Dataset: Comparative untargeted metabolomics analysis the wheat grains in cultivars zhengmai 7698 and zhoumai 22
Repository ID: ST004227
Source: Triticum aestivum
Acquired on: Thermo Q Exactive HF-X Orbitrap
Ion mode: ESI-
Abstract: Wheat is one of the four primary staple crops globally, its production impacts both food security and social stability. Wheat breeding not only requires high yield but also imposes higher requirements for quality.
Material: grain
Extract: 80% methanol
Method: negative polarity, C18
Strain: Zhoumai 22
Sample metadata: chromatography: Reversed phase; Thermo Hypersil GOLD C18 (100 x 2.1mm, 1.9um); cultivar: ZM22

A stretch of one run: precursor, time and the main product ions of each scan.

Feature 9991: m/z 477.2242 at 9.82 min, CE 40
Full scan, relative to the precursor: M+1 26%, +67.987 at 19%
m/e, abundance
78.9580, 42
152.9952, 100
171.0078, 3
191.9659, 3
279.2350, 4
301.0047, 9
334.3819, 3
409.2368, 60
433.3714, 4
446.1091, 3
446.1841, 3
468.4788, 4

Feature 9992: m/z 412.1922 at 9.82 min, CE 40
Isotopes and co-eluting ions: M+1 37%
m/e, abundance
99.9247, 80
115.9205, 10
116.9284, 7
155.0011, 5
155.9511, 40
214.2617, 4
218.8224, 3
255.2365, 13
279.7007, 3
300.9749, 20
301.0169, 7
412.1930, 100

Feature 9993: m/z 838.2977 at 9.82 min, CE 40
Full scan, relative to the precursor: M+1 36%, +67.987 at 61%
m/e, abundance
104.0650, 27
112.1277, 29
112.9850, 31
160.9664, 50
221.7418, 65
277.2261, 28
300.9687, 100
301.0318, 62
377.9047, 30
385.1738, 31

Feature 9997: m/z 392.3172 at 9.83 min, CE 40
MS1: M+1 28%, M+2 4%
m/e, abundance
128.1070, 2
130.0862, 86
348.3275, 3
392.3168, 100

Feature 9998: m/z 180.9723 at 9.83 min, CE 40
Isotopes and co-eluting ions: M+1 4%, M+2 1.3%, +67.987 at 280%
m/e, abundance
71.0127, 2
89.0233, 3
101.0232, 3
112.9846, 100
149.0093, 4
166.0265, 2

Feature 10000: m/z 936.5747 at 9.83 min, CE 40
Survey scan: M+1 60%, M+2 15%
m/e, abundance
78.9585, 12
152.9969, 29
175.8503, 14
204.2506, 13
279.2329, 100
285.1498, 12
300.9773, 52
341.0865, 14
415.2276, 76
430.2097, 13
867.8815, 15
934.3748, 17

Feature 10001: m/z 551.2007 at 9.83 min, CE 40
m/e, abundance
78.9579, 11
152.9950, 30
227.0358, 4
255.1907, 2
255.2055, 3
255.2331, 90
279.2329, 17
301.0003, 6
415.2255, 9
483.1492, 2
483.2089, 5
483.2743, 100

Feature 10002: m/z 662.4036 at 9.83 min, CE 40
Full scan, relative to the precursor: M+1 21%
m/e, abundance
78.9586, 16
152.9966, 20
213.8286, 100
279.2336, 41
300.9740, 17
301.0152, 10
446.0200, 5
630.3784, 30

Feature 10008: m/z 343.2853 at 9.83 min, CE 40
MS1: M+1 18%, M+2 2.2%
m/e, abundance
72.9920, 26
75.0076, 10
213.9715, 1
213.9947, 4
214.0182, 2
300.9950, 2
322.9921, 1
343.2864, 100

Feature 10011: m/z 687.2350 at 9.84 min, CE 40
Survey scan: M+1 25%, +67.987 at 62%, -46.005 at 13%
m/e, abundance
112.9851, 17
255.2368, 43
279.2384, 21
282.0939, 16
300.9619, 32
301.0036, 100
398.4808, 15
483.2810, 41
663.9365, 15

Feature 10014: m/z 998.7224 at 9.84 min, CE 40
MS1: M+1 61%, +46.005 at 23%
m/e, abundance
78.9586, 21
143.0104, 10
277.2193, 27
279.2329, 100
300.9983, 94
330.9238, 12
710.0038, 24
912.0976, 13
998.7244, 66

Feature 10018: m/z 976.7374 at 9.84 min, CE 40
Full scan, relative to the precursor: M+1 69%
m/e, abundance
78.9581, 17
152.9962, 6
213.9621, 8
213.9850, 16
214.0056, 19
214.0260, 8
214.0523, 3
255.2333, 43
279.2332, 100
300.9624, 7
301.0108, 12
662.2703, 3
714.5134, 3
976.7391, 61

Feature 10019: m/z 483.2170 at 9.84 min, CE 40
m/e, abundance
78.9579, 12
152.9951, 32
227.0331, 4
255.2331, 100
279.2334, 2
300.9809, 5
415.2240, 2

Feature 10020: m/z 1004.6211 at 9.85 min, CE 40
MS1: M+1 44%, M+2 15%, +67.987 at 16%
m/e, abundance
155.0415, 17
255.2371, 66
279.2370, 29
300.9733, 59
340.7504, 20
348.8074, 17
483.2737, 100
532.1252, 20
710.9257, 30
762.2331, 19

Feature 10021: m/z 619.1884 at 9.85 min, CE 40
m/e, abundance
53.9980, 7
143.9216, 8
152.9964, 18
190.8391, 8
214.9507, 100
255.2339, 43
279.2373, 24
300.9999, 24
367.1718, 7
415.2283, 13
483.2717, 46

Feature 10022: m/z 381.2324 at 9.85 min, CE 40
m/e, abundance
79.9563, 4
96.9589, 41
122.9762, 3
152.9959, 1
176.9615, 2
214.9161, 3
214.9535, 5
255.2333, 5
283.2680, 2
300.9951, 4
313.2741, 5
335.3319, 16
340.9900, 2
381.2315, 100

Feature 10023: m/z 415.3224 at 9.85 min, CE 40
m/e, abundance
78.9579, 3
152.9949, 20
279.2329, 100

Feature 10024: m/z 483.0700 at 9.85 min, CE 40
m/e, abundance
78.9579, 13
152.9950, 30
227.0327, 3
255.2330, 100
279.2322, 3

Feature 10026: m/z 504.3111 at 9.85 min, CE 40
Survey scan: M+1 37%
m/e, abundance
78.9586, 16
79.0997, 4
90.1220, 5
213.8168, 11
213.8541, 31
213.8922, 7
221.7609, 6
224.0710, 8
233.0553, 4
279.2329, 100
300.9756, 5
301.0146, 6
307.2700, 34
504.3098, 74

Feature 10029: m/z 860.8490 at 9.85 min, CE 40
m/e, abundance
78.9578, 100
96.9693, 24
152.9971, 28
209.9731, 9
220.1239, 14
220.1498, 28
223.0033, 12
241.0117, 41
279.2319, 48
280.2405, 25
281.2481, 47
282.2564, 22
461.2708, 8

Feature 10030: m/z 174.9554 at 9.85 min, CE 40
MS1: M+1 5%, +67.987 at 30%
m/e, abundance
118.9652, 32
146.9603, 100
160.9760, 5
174.9555, 16

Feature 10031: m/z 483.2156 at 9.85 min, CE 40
m/e, abundance
78.9579, 11
152.9950, 30
215.9363, 3
227.0331, 4
255.2330, 100
279.2333, 3

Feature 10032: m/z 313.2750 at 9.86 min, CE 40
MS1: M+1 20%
m/e, abundance
74.9897, 4
91.0210, 17
216.0514, 6
216.0769, 2
252.9925, 3
255.2045, 3
255.2331, 92
267.2736, 2
283.2645, 43
299.2283, 3
300.9915, 3
313.2749, 100

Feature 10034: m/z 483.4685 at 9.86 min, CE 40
m/e, abundance
78.9579, 12
152.9950, 30
227.0323, 4
255.2330, 100
279.2329, 2

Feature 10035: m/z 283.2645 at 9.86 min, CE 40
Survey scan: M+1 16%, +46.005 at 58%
m/e, abundance
71.8915, 1
178.9921, 1
194.9874, 2
202.9921, 1
214.9922, 1
216.9881, 1
242.9858, 2
254.9897, 1
261.7484, 1
262.9930, 1
283.2654, 100

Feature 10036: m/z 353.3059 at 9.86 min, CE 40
m/e, abundance
79.9570, 10
96.9590, 65
114.0559, 16
116.9290, 12
120.9625, 17
148.9564, 56
215.1295, 100
216.9470, 25
239.2408, 23
264.9933, 16
285.2473, 33
300.9839, 21
309.2821, 11
333.0034, 11

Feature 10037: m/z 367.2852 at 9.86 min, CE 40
m/e, abundance
85.8983, 6
149.0964, 100
205.1593, 95
215.1040, 24
215.1456, 18
221.7420, 13
221.7640, 6
255.2345, 8
300.9824, 10
323.2960, 53
326.9944, 7

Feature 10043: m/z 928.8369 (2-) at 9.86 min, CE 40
m/e, abundance
215.4460, 65
215.4723, 100
279.2309, 15
300.9751, 28
301.0077, 33
391.1226, 19
860.5334, 30
891.6128, 15

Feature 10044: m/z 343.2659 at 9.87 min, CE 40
m/e, abundance
72.9920, 100
75.0077, 38
122.0367, 3
135.0458, 4
206.8995, 3
300.9861, 10
301.2584, 5

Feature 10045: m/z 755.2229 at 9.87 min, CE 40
m/e, abundance
78.9579, 63
152.9951, 75
171.1039, 21
255.2350, 8
277.2201, 17
279.2332, 100
280.2401, 19
295.2298, 18
300.9770, 36
381.2017, 9
386.9875, 9
471.1821, 8
483.2813, 13
633.7344, 8

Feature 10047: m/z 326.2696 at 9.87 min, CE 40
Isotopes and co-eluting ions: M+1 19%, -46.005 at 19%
m/e, abundance
57.9005, 13
59.0130, 23
301.0013, 100

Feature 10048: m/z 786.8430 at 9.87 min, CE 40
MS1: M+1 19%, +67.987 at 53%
m/e, abundance
74.0813, 26
91.9508, 22
221.7456, 62
300.9929, 100
465.9322, 27
513.2274, 31

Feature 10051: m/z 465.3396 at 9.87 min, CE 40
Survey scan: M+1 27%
m/e, abundance
192.9299, 3
214.0664, 3
214.0920, 7
214.1306, 13
214.1646, 4
216.1136, 5
216.1346, 9
216.1580, 5
216.1889, 2
301.0035, 5
303.1063, 2
323.1750, 3
337.1847, 14
465.3416, 100

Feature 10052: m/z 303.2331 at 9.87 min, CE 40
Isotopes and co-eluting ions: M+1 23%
m/e, abundance
59.0127, 5
79.9570, 1
177.1658, 1
205.1988, 2
215.0792, 6
259.2436, 8
281.9405, 1
300.9902, 2
303.2331, 100

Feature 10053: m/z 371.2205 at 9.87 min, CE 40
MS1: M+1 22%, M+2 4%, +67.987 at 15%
m/e, abundance
59.0127, 7
112.9857, 4
223.0308, 3
259.2430, 5
301.0030, 3
303.2331, 100
371.2206, 72

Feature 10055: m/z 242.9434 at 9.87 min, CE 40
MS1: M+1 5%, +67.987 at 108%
m/e, abundance
118.9652, 13
146.9602, 73
160.9759, 4
174.9554, 100

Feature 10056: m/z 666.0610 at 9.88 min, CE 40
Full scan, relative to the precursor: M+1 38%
m/e, abundance
184.0425, 17
250.8049, 15
300.9757, 100
301.0179, 28
375.8710, 15
393.0270, 14
563.9308, 15
586.6895, 15
666.0592, 83

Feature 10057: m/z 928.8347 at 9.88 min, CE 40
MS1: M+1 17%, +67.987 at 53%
m/e, abundance
273.8284, 13
284.7027, 14
300.9893, 100
419.3876, 13
668.0577, 13
685.7505, 12
710.4567, 33

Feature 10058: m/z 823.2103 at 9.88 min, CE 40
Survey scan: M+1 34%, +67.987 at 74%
m/e, abundance
158.1811, 9
215.1792, 100
241.0099, 8
300.9792, 28
301.0153, 12
453.9705, 12

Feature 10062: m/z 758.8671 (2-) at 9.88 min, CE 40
m/e, abundance
111.3705, 9
126.1150, 10
214.2924, 44
214.3185, 100
255.2330, 13
258.2122, 8
279.2325, 15
295.2275, 14
300.9993, 36
311.5430, 9
420.3582, 11

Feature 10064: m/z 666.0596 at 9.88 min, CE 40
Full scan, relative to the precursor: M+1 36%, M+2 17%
m/e, abundance
95.9576, 17
208.0172, 16
300.9745, 55
301.0163, 32
352.3073, 19
458.5177, 16
666.0593, 100

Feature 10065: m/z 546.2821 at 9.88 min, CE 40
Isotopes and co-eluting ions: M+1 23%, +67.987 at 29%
m/e, abundance
78.9579, 60
124.9873, 5
152.9953, 27
171.0066, 21
214.0692, 29
214.0957, 46
258.7682, 6
301.0043, 16
478.2222, 5
478.2949, 100

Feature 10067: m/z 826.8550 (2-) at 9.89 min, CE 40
m/e, abundance
168.0418, 3
216.2426, 12
224.0690, 2
279.2330, 100
279.2686, 3
281.2490, 2
301.0009, 3
504.3094, 2
766.5402, 84

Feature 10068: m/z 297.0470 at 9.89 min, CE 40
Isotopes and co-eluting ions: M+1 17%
m/e, abundance
92.9276, 4
102.9571, 4
132.9818, 10
149.0087, 49
160.9778, 19
183.0136, 5
223.0301, 5
228.9908, 6
251.2402, 6
256.9854, 6
264.9846, 26
276.9935, 7
281.0204, 10
297.0475, 100

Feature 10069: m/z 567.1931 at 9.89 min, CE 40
m/e, abundance
78.9578, 30
114.9887, 6
130.9838, 9
152.9949, 27
158.9778, 19
220.9862, 8
224.0716, 6
226.9655, 13
281.2487, 58
282.2522, 58
294.9568, 8
300.9793, 15
506.3246, 29
507.3288, 100

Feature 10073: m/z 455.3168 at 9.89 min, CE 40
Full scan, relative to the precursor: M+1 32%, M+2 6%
m/e, abundance
109.0648, 25
112.9845, 45
114.9886, 16
180.9733, 6
248.9643, 11
250.9686, 9
300.9917, 9
353.2905, 9
355.3057, 11
377.2907, 5
383.3389, 5
395.2951, 28
411.3270, 100
455.3188, 83

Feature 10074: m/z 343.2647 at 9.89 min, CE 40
m/e, abundance
72.9919, 100
75.0075, 32
81.0338, 3
122.0372, 7
135.0452, 5
156.9227, 3
206.8995, 5
215.9427, 22
215.9683, 5
248.0565, 3
262.9979, 4
301.2571, 8

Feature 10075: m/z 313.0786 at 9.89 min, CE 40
m/e, abundance
74.9897, 27
91.0210, 100
93.0010, 9
146.9616, 3
176.9618, 4
252.9921, 4
255.2329, 53
264.9903, 4
273.0008, 7
283.2647, 94
292.9894, 3
297.0490, 4
299.0294, 3
300.9958, 7

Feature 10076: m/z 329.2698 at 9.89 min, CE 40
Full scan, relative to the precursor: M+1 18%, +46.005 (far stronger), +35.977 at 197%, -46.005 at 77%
m/e, abundance
72.9920, 21
75.0082, 7
90.9331, 7
102.9328, 2
146.9242, 9
192.9303, 4
237.8363, 3
240.9919, 4
268.9862, 3
283.2701, 3
288.9941, 6
300.9764, 15
301.0178, 4
329.2704, 100

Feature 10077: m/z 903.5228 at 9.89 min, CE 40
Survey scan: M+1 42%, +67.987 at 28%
m/e, abundance
138.9502, 28
243.2270, 32
255.2340, 35
298.0051, 37
300.9683, 80
301.0107, 100
709.8485, 53

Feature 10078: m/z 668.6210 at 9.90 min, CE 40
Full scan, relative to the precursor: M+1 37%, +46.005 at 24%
m/e, abundance
159.1840, 8
255.2347, 9
300.9951, 67
323.3318, 40
369.3409, 14
504.1172, 9
668.6224, 100

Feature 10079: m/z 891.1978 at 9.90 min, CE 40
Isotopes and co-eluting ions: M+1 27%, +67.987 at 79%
m/e, abundance
214.9354, 53
214.9617, 100
300.9718, 24
517.9056, 16

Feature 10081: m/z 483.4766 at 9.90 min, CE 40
m/e, abundance
78.9579, 12
152.9949, 28
213.9796, 3
227.0328, 4
255.2330, 100
279.2329, 2

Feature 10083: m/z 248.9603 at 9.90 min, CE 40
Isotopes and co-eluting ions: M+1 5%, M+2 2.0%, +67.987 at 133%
m/e, abundance
112.9845, 100
180.9726, 3

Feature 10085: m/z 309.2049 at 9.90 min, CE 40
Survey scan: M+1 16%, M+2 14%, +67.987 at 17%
m/e, abundance
96.9589, 27
104.9527, 35
110.9757, 3
112.9855, 4
172.9423, 2
204.9901, 4
224.9976, 2
240.9334, 2
240.9917, 3
241.2172, 100
268.9848, 3
288.9934, 4
300.9660, 3
301.0080, 8

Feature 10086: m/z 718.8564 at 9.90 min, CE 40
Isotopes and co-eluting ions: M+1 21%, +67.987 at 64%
m/e, abundance
78.0082, 32
164.1002, 38
211.2375, 39
300.9732, 100
301.0138, 55
310.9958, 38

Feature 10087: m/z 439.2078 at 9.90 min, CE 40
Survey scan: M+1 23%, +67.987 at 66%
m/e, abundance
61.0585, 13
112.9843, 99
146.9616, 22
166.9250, 20
234.9134, 15
248.9623, 15
300.9648, 22
301.0063, 70
303.2369, 33
358.9943, 12
371.1773, 30
371.2269, 100

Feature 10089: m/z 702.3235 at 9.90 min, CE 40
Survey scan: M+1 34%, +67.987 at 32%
m/e, abundance
112.9857, 16
159.1638, 13
213.9583, 24
213.9831, 72
214.0036, 100
214.0250, 49
214.0513, 20
214.0839, 16
256.2365, 14
300.9799, 74
340.0362, 13

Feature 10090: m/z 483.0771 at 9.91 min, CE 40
m/e, abundance
78.9579, 10
152.9951, 31
171.0053, 2
227.0333, 4
255.2331, 100
301.0065, 2

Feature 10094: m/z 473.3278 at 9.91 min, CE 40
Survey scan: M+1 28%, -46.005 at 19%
m/e, abundance
109.0649, 100
112.8851, 10
125.8681, 10
149.0979, 21
216.7971, 91
221.0025, 12
250.9976, 11
279.2357, 11
300.9828, 22
323.2077, 17
357.3197, 48
385.3522, 21
411.3318, 20
429.3380, 80

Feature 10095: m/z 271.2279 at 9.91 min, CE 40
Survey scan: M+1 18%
m/e, abundance
166.9945, 2
202.9951, 3
204.9909, 5
218.1340, 15
223.2113, 4
225.2223, 37
230.9896, 3
250.9961, 3
271.2281, 100

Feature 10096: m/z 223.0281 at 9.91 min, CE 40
m/e, abundance
74.9896, 9
93.0009, 2
112.9853, 1
116.9959, 1
149.0088, 7
150.9895, 1
154.9953, 1
182.9893, 1
202.9928, 1
206.9965, 4
223.0281, 100

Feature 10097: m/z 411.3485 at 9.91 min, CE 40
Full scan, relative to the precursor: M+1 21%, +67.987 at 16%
m/e, abundance
78.9578, 11
80.9625, 2
109.0649, 2
152.9950, 12
153.9995, 3
154.9992, 7
206.8979, 2
223.2082, 5
239.2021, 4
300.9942, 4
347.3348, 5
365.3432, 3
395.2983, 4
411.3484, 100

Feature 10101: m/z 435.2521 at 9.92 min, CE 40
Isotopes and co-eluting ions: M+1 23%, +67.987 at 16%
m/e, abundance
78.9579, 31
96.9682, 5
152.9950, 100
167.0889, 4
213.9285, 4
213.9568, 5
213.9840, 17
214.0052, 25
214.0274, 11
214.0558, 5
300.9707, 5
301.0102, 7
324.6555, 4
424.0111, 4

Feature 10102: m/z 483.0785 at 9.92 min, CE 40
m/e, abundance
78.9579, 12
152.9949, 30
171.0074, 2
227.0329, 4
255.2047, 4
255.2331, 100
279.2370, 3
300.9991, 7

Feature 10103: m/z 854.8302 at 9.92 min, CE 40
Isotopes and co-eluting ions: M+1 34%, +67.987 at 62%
m/e, abundance
72.9871, 22
221.7558, 48
300.9823, 100
301.0333, 27

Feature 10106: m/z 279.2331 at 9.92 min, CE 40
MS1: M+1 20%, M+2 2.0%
m/e, abundance
213.8503, 3
279.2331, 100

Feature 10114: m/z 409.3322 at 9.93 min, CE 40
m/e, abundance
78.9579, 42
96.9686, 4
150.9795, 2
152.9951, 100
171.0057, 3
255.2327, 3
363.3275, 2
409.3307, 9

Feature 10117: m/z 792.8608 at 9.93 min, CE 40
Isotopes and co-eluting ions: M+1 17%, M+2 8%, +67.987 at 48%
m/e, abundance
112.9857, 23
125.9811, 15
205.1440, 18
300.9856, 100
579.3795, 21
602.9821, 22
672.8830, 16
710.9617, 22

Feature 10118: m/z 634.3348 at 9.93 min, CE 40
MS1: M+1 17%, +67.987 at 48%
m/e, abundance
112.9855, 45
164.9122, 20
169.7958, 17
300.9914, 100
351.3683, 19
430.8495, 19
504.0652, 25

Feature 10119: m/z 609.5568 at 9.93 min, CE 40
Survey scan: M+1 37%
m/e, abundance
57.4931, 8
58.1085, 7
59.3467, 8
62.4242, 13
83.5822, 8
110.9249, 7
214.4298, 100
214.4553, 16
300.9659, 16
301.0087, 24

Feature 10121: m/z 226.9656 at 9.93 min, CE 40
m/e, abundance
70.9984, 5
78.9587, 8
86.9935, 10
102.9886, 12
114.9876, 22
130.9827, 88
142.9934, 13
152.9952, 24
158.9778, 100
162.9992, 5
178.9941, 9
181.0731, 7
187.0006, 4
206.9901, 11

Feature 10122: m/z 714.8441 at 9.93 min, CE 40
m/e, abundance
78.9585, 14
105.8507, 6
152.9965, 12
255.2331, 100
279.2339, 9
287.2669, 6
293.0631, 5
300.9677, 14
301.0099, 20
687.5832, 6
710.8322, 10

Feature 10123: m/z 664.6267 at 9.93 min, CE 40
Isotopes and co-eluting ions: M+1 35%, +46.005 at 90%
m/e, abundance
96.9000, 11
125.0965, 58
201.1158, 46
255.2367, 36
267.2359, 15
300.9761, 60
301.0173, 24
408.3911, 18
420.3967, 16
664.6265, 100

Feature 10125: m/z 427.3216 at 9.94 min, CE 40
m/e, abundance
83.0450, 4
83.0491, 12
86.9862, 9
112.9846, 49
125.0595, 13
154.9726, 14
180.9751, 3
221.7585, 4
222.9606, 32
290.9483, 12
355.3050, 4
369.1631, 4
409.3312, 3
427.3226, 100

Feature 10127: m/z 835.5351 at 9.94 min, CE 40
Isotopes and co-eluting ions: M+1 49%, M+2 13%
m/e, abundance
78.9579, 100
96.9626, 7
96.9691, 27
150.8291, 7
152.9950, 30
223.0025, 17
238.2493, 6
241.0126, 47
255.2333, 100
281.2483, 98
300.9768, 27
325.1273, 7
686.6004, 6
714.7953, 7

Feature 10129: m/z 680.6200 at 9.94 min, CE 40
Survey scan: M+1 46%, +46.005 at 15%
m/e, abundance
88.0393, 4
102.8942, 3
223.2060, 7
253.2179, 11
271.8732, 3
300.9818, 19
337.3479, 31
365.3465, 5
378.3754, 4
383.3552, 16
426.3951, 5
438.3980, 4
680.6216, 100

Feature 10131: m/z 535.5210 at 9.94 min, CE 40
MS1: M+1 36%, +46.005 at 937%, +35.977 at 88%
m/e, abundance
96.0083, 3
105.1026, 3
180.9055, 3
213.8070, 53
254.2494, 12
297.2911, 80
300.9683, 6
301.0103, 8
530.0734, 3
535.5206, 100

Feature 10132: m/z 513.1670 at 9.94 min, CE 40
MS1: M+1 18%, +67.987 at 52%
m/e, abundance
104.9527, 47
112.9846, 100
148.9644, 8
180.9749, 12
240.9328, 21
241.2203, 28
300.9998, 43
308.9197, 14
309.2035, 34
506.4597, 8

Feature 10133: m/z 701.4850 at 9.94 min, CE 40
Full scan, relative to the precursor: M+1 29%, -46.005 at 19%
m/e, abundance
221.9054, 14
300.9826, 100
443.6537, 16
502.3388, 17

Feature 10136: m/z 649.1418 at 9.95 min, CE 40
m/e, abundance
95.9403, 9
221.7469, 19
279.2324, 100
290.9843, 9
300.9697, 19
301.0086, 18
347.2205, 93
581.4640, 38

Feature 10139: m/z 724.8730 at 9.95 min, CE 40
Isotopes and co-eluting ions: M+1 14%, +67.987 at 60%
m/e, abundance
69.0693, 18
157.0826, 15
300.9624, 29
301.0052, 100
433.0369, 18
710.9444, 26
711.0545, 20

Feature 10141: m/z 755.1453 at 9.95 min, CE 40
m/e, abundance
78.9578, 47
112.9772, 7
112.9854, 20
152.9952, 57
279.2332, 100
280.2386, 15
300.9706, 30
301.0144, 23
347.2259, 8
432.0061, 8
711.0599, 17
751.1047, 8

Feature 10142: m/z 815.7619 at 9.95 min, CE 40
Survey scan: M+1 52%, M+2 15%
m/e, abundance
128.8697, 6
273.7754, 6
279.2003, 13
279.2331, 100
300.9853, 22
419.4911, 7

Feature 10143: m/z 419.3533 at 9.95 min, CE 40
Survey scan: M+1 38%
m/e, abundance
75.8946, 1
81.0339, 1
113.9794, 1
122.0374, 1
300.9680, 2
301.0107, 3
377.3445, 1
378.9975, 1
417.3447, 2
419.3537, 100

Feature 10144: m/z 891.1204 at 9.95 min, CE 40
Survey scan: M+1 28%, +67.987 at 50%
m/e, abundance
101.1186, 30
107.0879, 31
134.8439, 29
204.8573, 27
225.9775, 34
300.9702, 100
301.0124, 56
364.2294, 28
711.3088, 67

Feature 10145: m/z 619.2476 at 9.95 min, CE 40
m/e, abundance
82.9944, 5
112.9844, 100
152.9966, 5
180.9744, 15
248.9640, 16
255.2368, 17
278.0857, 6
279.2327, 35
300.9786, 22
347.2203, 55
390.0717, 6
415.2141, 8
483.2048, 6
483.2812, 10

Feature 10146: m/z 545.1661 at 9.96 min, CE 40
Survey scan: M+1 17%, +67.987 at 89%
m/e, abundance
118.9664, 5
146.9602, 33
152.9961, 9
174.9552, 46
201.7819, 4
242.9454, 6
279.2361, 6
301.0014, 19
361.1723, 4
380.4048, 4
409.1906, 100
477.1819, 10

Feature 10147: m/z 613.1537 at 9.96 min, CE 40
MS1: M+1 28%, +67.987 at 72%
m/e, abundance
122.1366, 32
146.9621, 53
167.9877, 30
174.9570, 69
198.0634, 32
221.7542, 77
268.7099, 31
300.9537, 32
301.0029, 96
409.1992, 100

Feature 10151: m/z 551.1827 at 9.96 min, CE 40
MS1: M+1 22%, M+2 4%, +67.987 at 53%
m/e, abundance
78.9583, 3
112.9846, 100
152.9946, 9
180.9725, 11
248.9639, 5
255.2331, 28
279.2331, 54
301.0043, 7
347.2207, 61
415.2094, 9
483.2733, 26

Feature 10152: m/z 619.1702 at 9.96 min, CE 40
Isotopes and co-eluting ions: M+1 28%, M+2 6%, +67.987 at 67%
m/e, abundance
112.9846, 100
157.8154, 10
179.9249, 9
180.9750, 16
248.9639, 12
279.2339, 50
300.9970, 64
347.2205, 57
415.2119, 12
483.2813, 12
